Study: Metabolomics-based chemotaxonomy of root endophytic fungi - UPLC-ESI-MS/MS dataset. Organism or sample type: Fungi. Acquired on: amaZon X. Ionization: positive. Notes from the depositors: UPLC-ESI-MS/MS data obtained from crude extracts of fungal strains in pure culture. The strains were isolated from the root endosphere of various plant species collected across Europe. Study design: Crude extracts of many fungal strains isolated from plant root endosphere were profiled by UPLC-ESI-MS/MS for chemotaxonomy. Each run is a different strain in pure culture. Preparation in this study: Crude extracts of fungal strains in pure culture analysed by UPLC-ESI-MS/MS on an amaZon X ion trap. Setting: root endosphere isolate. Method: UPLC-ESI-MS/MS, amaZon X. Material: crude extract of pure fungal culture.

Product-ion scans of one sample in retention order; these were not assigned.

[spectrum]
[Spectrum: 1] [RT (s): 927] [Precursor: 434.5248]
M/Z	INTENSITY
136.9591	8
137.9890	10
140.0284	14
163.8962	10
166.9963	50
189.1462	10
280.1184	13
294.1172	8
296.0662	20
297.0751	36
308.1154	10
326.2454	14
350.1677	46
352.7104	14
357.9908	18
375.0219	13
378.2410	10
384.1470	12
390.1062	23
391.9594	9
393.2407	17
397.3345	17
404.0193	19
404.2553	54
406.2195	100
414.1283	35
416.1291	26
417.0219	15

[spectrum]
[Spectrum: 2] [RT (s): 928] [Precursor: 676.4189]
M/Z	INTENSITY
217.9424	19
296.1643	38
320.1514	12
336.0071	88
337.0026	17
338.2195	72
339.1812	15
350.0331	43
351.0398	13
352.2057	77
352.3524	15
353.2448	72
354.1173	21
380.1217	13
392.1146	18
419.0833	13
449.0456	14
463.0632	23
541.2579	14
549.2131	42
555.3041	12
563.2827	100
564.2426	22
575.3654	13
593.3434	12
631.6561	100
632.6442	21
633.6361	13

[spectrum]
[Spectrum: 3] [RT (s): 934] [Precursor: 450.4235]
M/Z	INTENSITY
152.0533	19
291.2404	16
296.2737	12
312.0220	13
312.2154	14
324.1996	34
329.0068	13
337.1154	12
338.1463	80
339.1784	19
352.1268	100
353.2042	27
364.0558	28
367.2094	25
369.1392	32
376.1472	27
377.2819	34
379.3656	22
387.2404	16
404.3041	21
405.2791	23
406.2331	69
406.4016	33
415.1154	13
419.0220	17
430.3372	37
432.2645	34
433.2176	44

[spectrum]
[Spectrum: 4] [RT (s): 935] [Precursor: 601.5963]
M/Z	INTENSITY
283.1210	31
296.2240	21
323.1781	20
348.9755	40
349.2297	20
370.7408	29
371.0563	24
380.4275	16
381.3031	20
414.9969	100
415.9701	25
425.2979	21
429.2098	16
486.3656	16
494.0843	17
514.3654	18
529.3030	20
533.2406	19
539.0854	21
557.1790	21
564.4283	15
582.0933	18
582.2898	18
582.4864	45
583.2734	26
584.0628	18
584.4164	21
599.2354	53

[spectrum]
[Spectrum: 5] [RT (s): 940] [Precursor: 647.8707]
M/Z	INTENSITY
225.0041	15
233.0391	15
255.0322	18
292.9357	17
295.1071	13
302.0573	12
309.0890	15
349.0986	17
367.0821	100
368.0465	15
385.2005	22
389.2020	18
391.0453	23
457.9632	17
458.8577	26
460.1629	31
517.2507	13
518.2843	14
547.3463	21
559.4564	18
565.2828	22
571.2422	14
601.3335	14
628.4348	15
629.2168	21
629.4240	98
630.3583	42
645.5463	16

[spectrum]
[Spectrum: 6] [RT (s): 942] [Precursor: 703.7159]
M/Z	INTENSITY
231.9604	11
237.9592	9
286.0218	9
350.0744	22
388.9854	43
389.9183	9
402.8659	9
419.0309	73
419.9695	20
421.8346	8
426.1468	10
445.0734	8
463.1158	9
477.2014	11
483.7737	10
495.0847	13
503.0331	12
504.0860	9
545.1942	9
563.4627	100
569.2751	32
575.3101	8
577.2455	14
659.4891	9
674.3550	8
684.4071	7
685.3890	10
701.4606	21

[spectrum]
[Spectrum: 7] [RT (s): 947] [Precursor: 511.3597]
M/Z	INTENSITY
296.2028	37
297.2392	8
364.2627	54
365.2520	14
425.2342	12
426.2290	7
443.1958	100
444.1965	32
454.2560	4
493.3103	8
494.2228	5

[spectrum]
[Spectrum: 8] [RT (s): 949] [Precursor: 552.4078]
M/Z	INTENSITY
185.9860	15
196.9333	5
205.0053	6
211.9847	5
213.0061	16
213.9988	8
215.0032	4
217.0262	7
228.9776	100
229.9820	18
231.0617	6
239.9737	7
240.9361	9
241.9452	11
246.9709	11
254.9727	6
255.9918	62
256.9506	88
257.9489	18
258.9364	6
297.9857	7
311.9609	4
410.0447	4
466.1408	5
480.1615	7
494.1841	10
535.2749	7
536.2351	8

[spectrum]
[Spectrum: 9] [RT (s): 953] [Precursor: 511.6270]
M/Z	INTENSITY
296.2254	38
297.2362	7
425.2184	13
426.2211	6
443.2101	100
444.1604	35
493.2785	9

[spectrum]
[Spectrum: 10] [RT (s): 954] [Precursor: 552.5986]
M/Z	INTENSITY
185.9618	15
189.0580	5
198.9750	6
212.9937	16
213.9962	9
217.0232	8
225.9269	5
228.9557	86
229.9291	11
239.9248	5
240.8910	13
241.9293	17
242.9517	8
247.0185	9
254.9337	9
255.9441	76
256.9511	100
257.9778	17
269.9944	7
271.8343	6
296.2209	5
326.0040	5
438.0461	5
480.1717	6
494.1526	11
509.1639	6
535.2286	8
536.3076	7

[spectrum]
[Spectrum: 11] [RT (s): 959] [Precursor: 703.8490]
M/Z	INTENSITY
263.0029	26
263.9572	5
269.0844	4
349.9869	4
418.9722	74
420.0146	16
435.0614	7
490.9593	4
503.0894	4
563.5971	11
569.2496	100
570.2363	24
571.2885	7
577.3306	7
655.2793	7
683.3948	28
684.3778	20
685.4544	9

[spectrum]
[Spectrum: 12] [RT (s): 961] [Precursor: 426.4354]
M/Z	INTENSITY
322.2243	91
323.2454	23
324.2109	62
325.2085	13
368.1994	100
369.2372	21
382.2043	11

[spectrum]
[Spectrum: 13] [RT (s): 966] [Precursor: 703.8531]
M/Z	INTENSITY
231.9428	8
262.9338	7
285.1155	5
350.0617	9
397.1159	5
418.9833	47
420.0258	5
426.8972	5
453.2094	7
516.2720	6
531.4291	5
563.4425	26
569.3116	100
570.3099	11
577.3495	20
602.3661	6
611.1785	5
621.3394	10
656.4556	4
666.4747	8
683.4602	4
684.4464	20
685.1404	5
686.5016	8
701.3466	11

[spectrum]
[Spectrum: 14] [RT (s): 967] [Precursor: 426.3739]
M/Z	INTENSITY
124.9904	5
127.0219	4
146.0585	7
185.9906	7
239.0570	5
240.0641	10
252.1780	6
254.1435	7
267.0531	7
294.1447	42
295.1719	5
296.2311	34
297.1800	7
322.2155	100
323.2082	31
324.2011	90
325.1419	24
338.1650	16
339.0845	6
366.1469	5
368.1735	97
369.2064	24
381.1786	5
382.2509	9
406.1932	27
407.0957	17
408.1562	20
409.2368	13

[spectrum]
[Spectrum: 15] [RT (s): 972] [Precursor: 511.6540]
M/Z	INTENSITY
296.2366	34
297.2259	10
425.2080	12
443.1933	100
444.1909	30

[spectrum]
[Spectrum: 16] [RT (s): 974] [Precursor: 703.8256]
M/Z	INTENSITY
241.0217	18
349.9392	38
411.0842	17
422.0844	13
447.9283	16
475.1780	17
477.1373	16
490.3166	17
500.5540	13
503.0883	52
516.3030	14
525.2145	18
563.4246	100
569.1867	12
569.3922	45
571.2103	12
577.2406	13
577.4299	13
593.2723	13
608.4595	13
620.1480	16
656.3466	17
657.3201	23
659.5541	19
660.8536	13
683.7090	13
701.3652	20
701.5756	14

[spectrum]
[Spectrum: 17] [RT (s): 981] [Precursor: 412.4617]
M/Z	INTENSITY
126.0475	9
238.1615	5
267.1321	5
280.1595	27
281.0994	5
294.1332	4
296.2566	28
297.1809	7
306.2563	8
308.1919	100
309.2308	23
322.1887	9
324.1982	6
336.1154	11
338.1964	5
339.0053	4
348.1338	5
354.2022	12
355.2342	5
364.1934	20
365.2221	5
366.2116	13
380.1767	8
394.2071	8
395.2304	8

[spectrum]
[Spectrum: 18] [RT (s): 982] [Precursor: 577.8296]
M/Z	INTENSITY
234.8881	13
269.1467	13
283.1630	18
283.9751	7
284.2021	8
289.8980	9
310.1967	95
320.9139	11
338.1720	29
382.3006	10
392.9569	9
406.9595	15
413.2350	8
447.9932	11
489.2559	9
491.1451	9
495.2602	12
518.2725	7
544.4282	12
557.2969	15
557.5129	7
558.0256	8
558.3550	19
559.1556	32
559.3910	14
560.3732	27
575.3263	100
576.2772	8

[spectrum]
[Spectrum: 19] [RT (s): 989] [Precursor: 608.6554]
M/Z	INTENSITY
227.1792	33
255.0963	32
256.2093	25
269.2096	23
284.1473	47
295.9044	28
296.2072	47
297.2117	31
338.0841	33
351.1006	39
407.0841	24
423.2717	25
425.1152	28
430.2093	28
487.0842	33
509.1473	35
518.8577	59
525.9793	34
546.3456	100
551.2780	32
563.3657	28
565.6193	39
571.3348	38
573.8032	47
589.4277	32
590.4572	91
590.8422	40
591.5095	59

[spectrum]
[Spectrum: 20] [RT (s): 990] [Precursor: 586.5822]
M/Z	INTENSITY
474.1893	91
475.1820	39
530.2614	100
531.2524	30

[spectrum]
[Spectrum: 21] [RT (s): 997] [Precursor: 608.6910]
M/Z	INTENSITY
268.1712	15
287.0219	17
296.1799	21
339.1520	12
351.1852	30
354.6779	15
366.2718	16
432.3658	17
443.0229	14
450.3656	10
460.2405	15
465.3659	11
468.1238	11
495.1914	18
503.1469	13
512.2405	35
533.5042	12
541.3676	100
546.5547	21
547.3344	11
551.2015	15
564.6592	25
580.2407	12
588.6174	13
589.4202	10
590.4579	35
591.4764	11
606.4290	13

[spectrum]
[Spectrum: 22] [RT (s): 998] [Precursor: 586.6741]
M/Z	INTENSITY
249.0843	5
370.7090	5
371.0281	23
372.0100	9
474.1128	97
475.1525	21
530.2675	100
531.2670	28
567.1273	10

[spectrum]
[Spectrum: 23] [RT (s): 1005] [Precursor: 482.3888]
M/Z	INTENSITY
226.8990	14
239.1020	14
274.0842	14
282.9675	100
296.2306	59
297.1328	10
322.2156	23
324.2271	11
336.1588	10
338.1960	10
351.2101	10
356.2875	23
364.1815	10
368.3142	10
394.1294	20
408.2217	97
409.1458	17
409.3294	11
417.3311	13
422.2955	13
424.2123	12
435.0838	19
450.4835	12
451.4593	11
462.2860	50
463.3427	17
464.9991	41
465.2257	15

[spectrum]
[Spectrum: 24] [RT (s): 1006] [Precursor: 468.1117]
M/Z	INTENSITY
296.2027	5
308.2504	7
366.2084	5
368.1762	11
380.1957	100
381.1661	18
382.2611	6
410.2078	7
422.2484	8
423.2275	5

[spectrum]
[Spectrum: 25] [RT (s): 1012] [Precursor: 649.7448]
M/Z	INTENSITY
221.0340	6
223.0117	7
225.0685	7
227.0348	5
237.0860	7
239.0924	9
240.9900	10
249.0064	6
253.0044	8
259.0302	9
265.0799	8
271.0017	7
279.0052	4
292.9876	5
297.1761	4
321.1853	7
331.0959	11
349.0508	24
350.0728	7
367.1201	100
368.0833	20
385.0898	10
386.0954	6
527.2742	6
603.3429	5
613.4895	11
631.4442	68
632.4640	29

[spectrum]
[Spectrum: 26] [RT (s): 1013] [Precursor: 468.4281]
M/Z	INTENSITY
238.9290	7
283.0875	18
296.1157	18
308.1677	10
324.2407	10
352.2892	8
368.2060	10
380.1948	100
381.2274	30
382.1948	6
391.2660	5
394.2240	6
410.1906	10
422.2548	13
423.4916	4
436.2909	5
438.2340	8
450.0887	5
451.0887	14

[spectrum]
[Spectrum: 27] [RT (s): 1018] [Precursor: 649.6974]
M/Z	INTENSITY
200.9073	26
210.8691	22
243.9278	22
260.9407	26
266.9908	24
277.0261	29
283.0686	21
296.1188	19
331.0101	30
349.0536	59
367.0206	100
367.1666	27
368.0972	52
385.0175	34
392.0443	24
479.5031	33
481.1156	19
490.1470	26
527.3110	67
528.2694	36
555.2452	20
567.3944	34
581.3912	20
594.3373	31
604.4355	34
631.4857	99
632.4796	60
647.4039	45

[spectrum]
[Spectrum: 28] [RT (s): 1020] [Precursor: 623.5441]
M/Z	INTENSITY
196.9637	11
199.0709	17
235.0405	14
240.8936	10
252.9428	10
257.0407	26
258.9282	11
273.2092	12
324.1764	19
331.1299	18
339.0909	11
349.0208	12
353.0219	13
367.1008	100
368.0236	13
385.0998	45
386.0684	15
458.1893	15
487.2718	17
491.3020	9
496.2566	12
499.1154	15
536.2408	12
603.3710	39
604.3168	35
605.4620	43
606.4983	37
621.5529	10

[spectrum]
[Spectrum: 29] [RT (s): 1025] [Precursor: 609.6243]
M/Z	INTENSITY
263.2096	7
283.2021	11
296.1192	46
297.1926	22
325.1153	10
352.3344	11
354.8291	21
363.1153	12
381.0338	16
397.3029	11
424.2095	9
432.9907	7
495.1782	8
523.2301	10
525.4620	9
526.4019	8
536.4280	10
537.2090	10
540.2719	13
542.2432	8
547.4462	21
548.2426	10
566.6816	27
580.6157	18
589.4114	11
590.5762	100
591.3369	63
607.5223	16

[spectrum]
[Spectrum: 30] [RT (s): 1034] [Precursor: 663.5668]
M/Z	INTENSITY
186.0386	9
218.1064	18
264.9281	11
269.1137	13
335.9927	38
405.0038	12
406.1634	22
407.2881	10
449.1023	21
495.1167	40
496.1149	15
501.2458	28
521.3830	10
523.3820	53
549.1747	61
550.1945	33
551.2642	100
552.2069	40
562.3260	10
583.2308	18
607.3105	94
607.5865	13
608.3546	65
643.5789	19
644.3259	10
644.6900	11
646.5251	10
647.3035	16
